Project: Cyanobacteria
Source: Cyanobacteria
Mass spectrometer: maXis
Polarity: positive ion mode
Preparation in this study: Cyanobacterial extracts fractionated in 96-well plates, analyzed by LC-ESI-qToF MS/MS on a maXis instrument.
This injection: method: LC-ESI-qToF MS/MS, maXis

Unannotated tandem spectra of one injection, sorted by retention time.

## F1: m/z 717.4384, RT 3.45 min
* 392.2403 / 100
* 406.2565 / 63
* 393.2440 / 24
* 407.2621 / 10
* 348.2144 / 8
* 334.1993 / 7
* 336.2454 / 7
* 408.2498 / 6
* 193.1312 / 6
* 366.2552 / 6
* 221.0869 / 6
* 350.2361 / 5
* 699.9183 / 5
* 277.1699 / 5
* 190.1320 / 5
* 204.0645 / 5
* 292.1220 / 5
* 317.1989 / 5

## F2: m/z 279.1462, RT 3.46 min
* 240.0680 / 100
* 233.0639 / 94
* 221.1221 / 90
* 277.1847 / 82
* 277.1419 / 80
* 133.1032 / 73
* 248.1306 / 58
* 259.1403 / 57
* 197.0186 / 53
* 263.0913 / 50
* 160.0491 / 50
* 177.0468 / 49
* 205.1195 / 49
* 251.1208 / 48
* 235.1013 / 47
* 249.1495 / 47
* 131.0318 / 46
* 257.1329 / 46

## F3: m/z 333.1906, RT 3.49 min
* 331.1879 / 100
* 193.1064 / 73
* 144.1049 / 65
* 314.1980 / 61
* 198.1317 / 60
* 201.1281 / 58
* 325.6846 / 58
* 295.1119 / 54
* 278.1016 / 53
* 285.0923 / 53
* 149.0619 / 52
* 299.2033 / 52
* 306.1707 / 52
* 181.0238 / 51
* 328.1631 / 49
* 244.0267 / 48
* 162.9719 / 47
* 277.2165 / 47

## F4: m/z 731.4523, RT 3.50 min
* 406.2551 / 100
* 408.2370 / 43
* 306.1295 / 40
* 307.1328 / 22
* 376.2059 / 18
* 407.2573 / 17
* 377.2055 / 11
* 423.2556 / 11
* 222.1080 / 11
* 393.2370 / 10
* 404.2384 / 10
* 253.0879 / 9
* 405.2358 / 9
* 422.2520 / 9
* 330.2025 / 8
* 597.1111 / 8
* 290.1872 / 7
* 378.2075 / 7

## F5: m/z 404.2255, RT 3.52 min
* 306.1318 / 100
* 166.0860 / 12
* 222.1127 / 10
* 390.2224 / 9
* 142.0867 / 9
* 221.1029 / 8
* 250.1055 / 8
* 253.0847 / 8
* 306.1764 / 8
* 340.1125 / 7
* 402.2217 / 6
* 359.2139 / 6
* 277.1448 / 5
* 292.1262 / 5
* 311.1163 / 5
* 196.1009 / 5
* 205.1602 / 5
* 231.0908 / 5

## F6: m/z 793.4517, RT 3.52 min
* 408.2379 / 100
* 306.1314 / 94
* 406.2551 / 37
* 409.2448 / 25
* 404.2397 / 25
* 407.2602 / 21
* 405.2477 / 11
* 307.1279 / 10
* 222.1104 / 10
* 166.0828 / 9
* 434.2957 / 9
* 376.2072 / 8
* 410.2518 / 7
* 418.2108 / 7
* 791.3592 / 7
* 793.4577 / 7
* 390.2239 / 6
* 402.2332 / 6

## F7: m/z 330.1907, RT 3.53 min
* 181.1201 / 100
* 195.1391 / 89
* 275.1981 / 86
* 153.0941 / 76
* 286.1749 / 66
* 128.0677 / 61
* 156.1021 / 57
* 283.1305 / 57
* 107.0823 / 56
* 235.1887 / 56
* 248.0711 / 55
* 252.1676 / 55
* 109.0981 / 54
* 182.1068 / 54
* 252.1234 / 54
* 309.6652 / 54
* 157.0979 / 52
* 160.0567 / 52

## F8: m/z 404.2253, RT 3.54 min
* 306.1308 / 100
* 402.2243 / 36
* 166.0844 / 21
* 361.2000 / 13
* 221.1088 / 13
* 250.0991 / 12
* 276.1179 / 10
* 233.1034 / 9
* 367.2596 / 9
* 143.1035 / 9
* 238.0470 / 8
* 190.0114 / 8
* 222.1126 / 8
* 170.0623 / 8
* 387.2139 / 8
* 168.0137 / 8
* 336.2162 / 8
* 180.0787 / 8

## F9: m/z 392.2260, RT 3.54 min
* 164.0721 / 100
* 250.1059 / 90
* 292.1164 / 88
* 390.2232 / 87
* 166.0843 / 85
* 215.1042 / 85
* 390.2549 / 82
* 135.0059 / 78
* 149.0313 / 77
* 366.2349 / 60
* 375.2329 / 60
* 381.2262 / 60
* 209.0137 / 59
* 293.1855 / 58
* 238.1115 / 57
* 193.1838 / 55
* 134.9805 / 54
* 291.1994 / 54

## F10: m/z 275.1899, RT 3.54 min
* 157.1545 / 100
* 209.1561 / 84
* 241.1778 / 78
* 257.1872 / 69
* 237.1453 / 66
* 219.1704 / 61
* 181.1255 / 55
* 223.1714 / 55
* 125.0609 / 53
* 161.1156 / 52
* 259.1864 / 52
* 165.1259 / 51
* 203.0144 / 51
* 141.0925 / 49
* 176.1083 / 48
* 155.1449 / 47
* 109.1002 / 46
* 151.1064 / 46

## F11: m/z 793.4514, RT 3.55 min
* 408.2337 / 100
* 306.1306 / 64
* 409.2376 / 25
* 307.1312 / 22
* 406.2551 / 19
* 404.2403 / 15
* 390.2268 / 12
* 376.2057 / 10
* 405.2490 / 9
* 422.2544 / 8
* 392.2418 / 8
* 406.2177 / 7
* 399.2008 / 6
* 714.2498 / 6
* 250.1057 / 6
* 407.2528 / 6
* 418.2222 / 5
* 424.2768 / 5

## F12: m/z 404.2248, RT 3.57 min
* 306.1326 / 100
* 166.0849 / 15
* 276.1167 / 8
* 383.2592 / 7
* 222.1114 / 7
* 176.0661 / 6
* 290.1465 / 5
* 322.0922 / 5
* 340.1145 / 5
* 390.2212 / 5
* 248.1118 / 4

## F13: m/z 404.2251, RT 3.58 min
* 306.1317 / 100
* 166.0846 / 11
* 250.1039 / 9
* 383.2584 / 6
* 176.0667 / 5
* 143.0905 / 5
* 222.1085 / 4
* 237.1285 / 4
* 402.2220 / 4
* 385.2740 / 4
* 142.0876 / 4
* 388.2417 / 4

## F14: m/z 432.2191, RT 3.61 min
* 302.1778 / 100
* 144.1003 / 73
* 372.2111 / 66
* 142.0866 / 64
* 374.2580 / 61
* 373.2237 / 58
* 268.1653 / 39
* 301.1054 / 38
* 332.1207 / 38
* 195.1740 / 37
* 299.0755 / 36
* 355.1963 / 36
* 280.1989 / 35
* 374.2975 / 35
* 375.2632 / 35
* 153.1284 / 33
* 176.9962 / 33
* 194.0888 / 33

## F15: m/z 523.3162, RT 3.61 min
* 156.1019 / 100
* 128.1074 / 58
* 157.1021 / 47
* 382.2618 / 33
* 166.0875 / 27
* 411.0287 / 27
* 144.1028 / 26
* 346.1761 / 26
* 380.2425 / 25
* 323.1608 / 24
* 466.2261 / 24
* 521.3992 / 24
* 188.0472 / 23
* 521.2464 / 23
* 196.0991 / 23
* 306.2032 / 23
* 368.2627 / 23
* 226.1393 / 22

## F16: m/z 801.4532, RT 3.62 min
* 406.2548 / 100
* 420.2344 / 78
* 432.2360 / 77
* 422.2495 / 66
* 404.2408 / 59
* 392.2408 / 42
* 390.2211 / 39
* 418.2159 / 35
* 407.2579 / 32
* 433.2408 / 24
* 320.1451 / 19
* 280.1876 / 17
* 408.2538 / 16
* 182.0743 / 16
* 302.1680 / 16
* 402.2223 / 15
* 222.1088 / 15
* 423.2625 / 15

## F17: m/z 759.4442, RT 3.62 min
* 390.2250 / 100
* 376.2120 / 74
* 392.2405 / 73
* 406.2542 / 54
* 391.2309 / 35
* 393.2421 / 21
* 433.2443 / 20
* 404.2402 / 19
* 377.2081 / 15
* 407.2569 / 15
* 434.2296 / 14
* 366.2602 / 14
* 365.2185 / 12
* 364.2098 / 11
* 394.2667 / 10
* 452.2194 / 9
* 182.0743 / 9
* 432.2388 / 9

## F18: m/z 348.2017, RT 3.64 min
* 222.1084 / 100
* 280.1935 / 98
* 296.0654 / 67
* 169.0127 / 66
* 232.0984 / 65
* 344.4216 / 63
* 144.0999 / 60
* 166.0900 / 60
* 261.1516 / 60
* 111.0473 / 59
* 313.2140 / 59
* 322.6855 / 59
* 332.0986 / 58
* 331.1711 / 55
* 221.1496 / 54
* 279.2532 / 54
* 257.2535 / 52
* 307.6895 / 52

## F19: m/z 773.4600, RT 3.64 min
* 390.2236 / 100
* 406.2566 / 78
* 391.2268 / 38
* 392.2388 / 35
* 404.2401 / 33
* 376.2123 / 25
* 407.2559 / 21
* 222.1066 / 12
* 320.1501 / 10
* 389.2303 / 10
* 420.2302 / 10
* 405.2354 / 10
* 393.2416 / 9
* 364.2063 / 8
* 377.2149 / 8
* 452.2095 / 7
* 403.1886 / 7
* 402.2065 / 5

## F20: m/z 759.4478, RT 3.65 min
* 390.2225 / 100
* 392.2395 / 54
* 376.2073 / 53
* 391.2285 / 36
* 406.2543 / 32
* 407.2598 / 17
* 364.2130 / 15
* 404.2346 / 15
* 377.2155 / 14
* 393.2432 / 13
* 432.2370 / 12
* 222.1202 / 12
* 434.2136 / 11
* 378.2066 / 10
* 756.3607 / 9
* 135.0055 / 9
* 434.2957 / 9
* 434.2552 / 9

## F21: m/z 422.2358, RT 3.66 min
* 320.1477 / 100
* 420.2353 / 24
* 404.2386 / 24
* 321.1486 / 19
* 253.0918 / 7
* 164.0667 / 7
* 166.0823 / 6
* 405.2440 / 6
* 387.2363 / 6
* 221.1040 / 6
* 406.2464 / 5
* 222.1070 / 4

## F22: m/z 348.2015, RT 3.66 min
* 346.2074 / 100
* 316.6656 / 72
* 340.7064 / 65
* 166.0858 / 60
* 193.0949 / 59
* 251.0909 / 59
* 309.1886 / 56
* 279.1469 / 55
* 109.0272 / 54
* 161.1000 / 54
* 142.0864 / 53
* 205.1113 / 53
* 176.0717 / 51
* 267.1918 / 49
* 277.1826 / 49
* 179.1598 / 48
* 299.0511 / 48
* 245.1587 / 47

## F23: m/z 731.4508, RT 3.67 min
* 406.2569 / 100
* 407.2615 / 23
* 348.2149 / 20
* 320.1479 / 13
* 422.2503 / 10
* 222.1090 / 10
* 349.2147 / 9
* 321.1471 / 8
* 418.2130 / 7
* 166.0875 / 7
* 365.2144 / 7
* 408.2601 / 6
* 350.2278 / 6
* 390.2211 / 5
* 144.1005 / 5
* 392.2399 / 4

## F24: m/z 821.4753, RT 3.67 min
* 406.2557 / 100
* 404.2390 / 41
* 436.2266 / 34
* 422.2545 / 26
* 407.2555 / 25
* 438.1998 / 24
* 320.1417 / 23
* 440.2172 / 15
* 437.1965 / 15
* 435.2847 / 14
* 424.2580 / 12
* 432.2301 / 12
* 434.2488 / 12
* 434.2855 / 11
* 390.2229 / 11
* 452.2118 / 10
* 306.1360 / 10
* 420.2330 / 10

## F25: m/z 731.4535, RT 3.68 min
* 406.2566 / 100
* 407.2594 / 29
* 348.2149 / 22
* 422.2531 / 8
* 349.2186 / 7
* 420.2364 / 6
* 320.1470 / 5
* 334.1978 / 4

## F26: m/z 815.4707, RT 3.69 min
* 432.2354 / 100
* 433.2370 / 35
* 406.2569 / 26
* 434.2838 / 20
* 372.2168 / 18
* 302.1747 / 18
* 280.1921 / 17
* 434.2569 / 17
* 437.1924 / 7
* 436.2288 / 6
* 434.2151 / 6
* 435.3138 / 6
* 435.2190 / 6
* 281.1933 / 5
* 435.2596 / 5
* 121.0495 / 4
* 418.2213 / 4
* 144.1024 / 4

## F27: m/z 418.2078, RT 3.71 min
* 400.2258 / 100
* 142.0851 / 85
* 402.2247 / 59
* 119.0848 / 46
* 401.2272 / 36
* 222.1147 / 23
* 166.0859 / 23
* 416.2490 / 20
* 275.1253 / 20
* 346.2452 / 19
* 141.0486 / 18
* 378.2410 / 16
* 317.7201 / 16
* 400.2747 / 16
* 351.2012 / 15
* 213.1673 / 15
* 232.0930 / 15
* 267.0591 / 15

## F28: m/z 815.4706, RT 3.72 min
* 432.2368 / 100
* 406.2568 / 55
* 433.2380 / 36
* 434.2486 / 27
* 434.2908 / 19
* 372.2144 / 16
* 302.1720 / 15
* 436.2343 / 15
* 434.2156 / 14
* 437.1953 / 12
* 435.2879 / 11
* 280.1906 / 10
* 166.0851 / 9
* 142.0872 / 8
* 436.2772 / 8
* 432.1744 / 8
* 408.2531 / 8
* 435.2551 / 7

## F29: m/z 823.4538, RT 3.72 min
* 406.2558 / 100
* 404.2404 / 41
* 440.2168 / 33
* 437.1915 / 29
* 407.2607 / 27
* 438.1922 / 17
* 441.2228 / 15
* 442.2180 / 15
* 436.2297 / 13
* 438.2349 / 13
* 439.1978 / 10
* 437.2361 / 9
* 443.2490 / 8
* 408.2684 / 8
* 821.4515 / 7
* 310.0688 / 7
* 334.1316 / 6
* 420.2342 / 6

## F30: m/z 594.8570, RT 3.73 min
* 403.2480 / 100
* 403.7514 / 47
* 406.2547 / 39
* 311.1711 / 21
* 593.3178 / 19
* 256.0862 / 18
* 408.2473 / 16
* 200.0938 / 16
* 404.2533 / 16
* 233.1058 / 14
* 325.1747 / 14
* 407.2589 / 11
* 576.7667 / 11
* 237.1637 / 11
* 366.2693 / 10
* 394.2477 / 10
* 195.1242 / 9
* 210.0994 / 9
